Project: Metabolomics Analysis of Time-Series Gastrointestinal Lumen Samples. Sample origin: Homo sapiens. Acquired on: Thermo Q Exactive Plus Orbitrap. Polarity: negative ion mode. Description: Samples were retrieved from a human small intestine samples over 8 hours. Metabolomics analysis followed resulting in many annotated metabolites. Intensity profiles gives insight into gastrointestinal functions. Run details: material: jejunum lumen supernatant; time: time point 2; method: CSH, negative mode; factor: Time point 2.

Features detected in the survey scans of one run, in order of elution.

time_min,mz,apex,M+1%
11.80,241.1061,7.3e4,-
11.80,274.1804,2.5e5,-
11.80,341.1265,1.6e5,-
11.80,185.0458,1.6e5,-
11.80,302.9681,8.8e4,-
11.80,216.9957,8.3e4,-
11.80,184.0963,6.4e4,-
11.81,135.0343,2.6e5,-
11.81,198.0582,2.5e5,-
11.81,357.2827,1.4e5,-
11.81,287.1966,6.5e4,-
11.82,226.0896,3.7e5,-
11.82,465.3244,3.5e5,21
11.82,391.3171,2.0e5,-
11.82,300.1253,1.8e5,-
11.82,183.0318,1.7e5,-
11.82,302.0876,1.6e5,-
11.82,233.1540,1.5e5,-
11.82,435.3403,8.8e4,-
11.82,186.0383,8.3e4,-
11.82,140.1066,6.8e4,-
11.82,126.3435,6.2e4,-
11.82,171.0185,5.8e4,-
11.83,577.4133,3.5e5,53
11.83,337.2351,2.2e5,-
11.83,391.4290,1.9e5,-
11.83,533.4050,1.8e5,-
11.83,445.3524,1.7e5,-
11.83,173.1169,1.7e5,-
11.83,778.5929,1.4e5,-
11.83,143.0698,8.7e4,-
11.83,155.9455,7.1e4,-
11.83,414.9977,6.8e4,-
11.83,240.1049,1.8e5,-
11.83,403.3057,1.5e5,-
11.83,211.0661,1.5e5,-
11.83,115.0748,5.4e4,-
11.84,151.0386,9.0e4,-
11.85,116.9709,4.2e5,-
11.85,213.1360,1.6e5,-
11.85,426.9320,1.6e5,-
11.85,455.2490,8.7e4,-
11.85,314.9269,8.5e4,-
11.85,146.0233,7.3e4,-
11.85,160.9724,6.6e4,-
11.85,265.1470,6.4e4,-
11.86,334.9494,2.0e5,-
11.86,347.0103,1.6e5,-
11.86,332.9945,1.4e5,-
11.86,344.9294,1.2e5,-
11.87,262.0202,1.5e5,-
11.87,396.9294,7.8e4,-
11.87,212.9312,7.5e4,-
11.87,235.9723,7.2e4,-
11.87,339.1990,6.3e4,-
11.87,706.5530,5.5e4,-
11.87,497.0004,1.5e5,-
11.87,942.7868,6.8e4,-
11.88,1001.8035,2.2e5,-
11.88,198.9742,1.5e5,-
11.88,418.9657,7.1e4,-
11.89,1003.8066,1.3e5,-
11.89,374.9417,7.6e4,-
11.89,129.9743,6.6e4,-
11.90,469.2644,2.8e5,-
11.90,705.5517,2.0e5,-
11.90,286.9110,7.1e4,-
11.90,402.9370,5.6e4,-
11.90,212.0516,2.5e5,-
11.90,358.9449,1.9e5,-
11.90,308.9508,8.0e4,-
11.90,359.9972,6.1e4,-
11.90,256.9561,6.1e4,-
11.91,1002.8060,1.9e5,-
11.92,215.0034,3.8e5,-
11.92,215.0811,1.6e5,-
11.92,192.9572,1.4e5,-
11.92,176.9824,1.1e5,-
11.92,252.9463,6.2e4,-
11.93,388.9576,6.0e4,-
11.93,493.3578,5.6e4,-
11.94,373.0455,1.5e5,-
11.94,334.1057,8.2e4,-
11.94,212.0960,2.8e5,-
11.94,482.3317,2.1e5,-
11.94,276.9421,2.0e5,-
11.94,777.5904,1.9e5,-
11.94,444.9837,1.4e5,-
11.94,115.9191,1.4e5,-
11.94,892.6799,1.2e5,-
11.94,977.7574,7.2e4,-
11.94,821.6397,7.1e4,-
11.94,440.2846,6.2e4,-
11.95,148.1116,1.9e5,-
11.95,156.9796,1.7e5,-
11.95,497.0009,1.5e5,-
11.95,332.2697,7.7e4,-
11.95,144.1096,7.5e4,-
11.95,330.9627,7.3e4,-
11.96,137.0260,2.0e5,-
